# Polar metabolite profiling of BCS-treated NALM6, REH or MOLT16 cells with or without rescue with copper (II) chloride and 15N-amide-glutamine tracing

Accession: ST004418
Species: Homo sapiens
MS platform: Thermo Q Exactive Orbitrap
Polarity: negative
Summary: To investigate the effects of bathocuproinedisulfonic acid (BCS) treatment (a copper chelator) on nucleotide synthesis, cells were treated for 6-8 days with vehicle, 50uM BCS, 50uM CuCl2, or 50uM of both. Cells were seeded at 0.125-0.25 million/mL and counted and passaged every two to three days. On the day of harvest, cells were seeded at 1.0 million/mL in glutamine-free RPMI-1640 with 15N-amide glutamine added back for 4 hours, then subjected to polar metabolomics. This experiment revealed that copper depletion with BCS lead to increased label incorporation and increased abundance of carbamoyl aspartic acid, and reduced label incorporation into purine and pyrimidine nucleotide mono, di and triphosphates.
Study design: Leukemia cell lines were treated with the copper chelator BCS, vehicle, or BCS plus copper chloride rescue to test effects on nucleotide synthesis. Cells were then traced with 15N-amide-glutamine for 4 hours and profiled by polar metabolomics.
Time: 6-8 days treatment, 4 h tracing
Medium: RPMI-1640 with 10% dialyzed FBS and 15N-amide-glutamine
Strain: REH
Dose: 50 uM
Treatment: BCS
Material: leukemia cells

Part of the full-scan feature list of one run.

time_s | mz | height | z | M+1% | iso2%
242 | 321.985 | 4.2e6 | - | - | -
242 | 229.977 | 2.8e6 | - | - | -
242 | 167.990 | 2.7e6 | - | - | -
245 | 167.006 | 8.0e6 | - | - | -
245 | 335.017 | 3.4e6 | - | - | -
246 | 110.993 | 5.1e7 | - | - | -
246 | 153.994 | 1.1e7 | 1 | 16 | -
246 | 382.948 | 3.6e6 | - | - | -
246 | 106.997 | 3.6e6 | - | - | -
248 | 124.000 | 5.8e6 | - | - | -
248 | 822.911 | 4.7e6 | - | - | -
249 | 122.993 | 5.4e7 | - | - | -
249 | 151.982 | 6.9e6 | - | - | -
252 | 258.094 | 4.1e6 | - | - | -
254 | 153.994 | 8.7e6 | - | - | -
254 | 382.948 | 2.9e6 | - | - | -
255 | 110.993 | 5.6e7 | - | - | -
255 | 138.021 | 2.4e7 | - | - | -
255 | 87.885 | 8.1e6 | - | - | -
255 | 258.091 | 6.1e6 | - | - | -
255 | 277.944 | 3.3e6 | - | - | -
256 | 138.991 | 3.7e6 | - | - | -
259 | 106.997 | 3.7e6 | - | - | -
259 | 138.993 | 3.3e6 | - | - | -
261 | 258.092 | 7.3e6 | - | - | -
261 | 794.936 | 6.8e6 | - | - | -
261 | 306.968 | 3.1e6 | - | - | -
262 | 110.993 | 6.1e7 | - | - | -
262 | 94.996 | 4.4e6 | - | - | -
264 | 129.021 | 3.5e6 | - | - | -
264 | 382.966 | 3.3e6 | - | - | -
265 | 395.175 | 3.6e6 | - | - | -
267 | 153.994 | 9.3e6 | - | - | -
267 | 307.004 | 2.8e6 | - | - | -
269 | 167.006 | 6.1e6 | - | - | -
269 | 258.008 | 2.8e6 | - | - | -
271 | 261.974 | 3.6e6 | - | - | -
272 | 110.993 | 6.6e7 | - | - | -
272 | 107.993 | 8.8e6 | - | - | -
272 | 257.875 | 5.3e6 | - | - | -
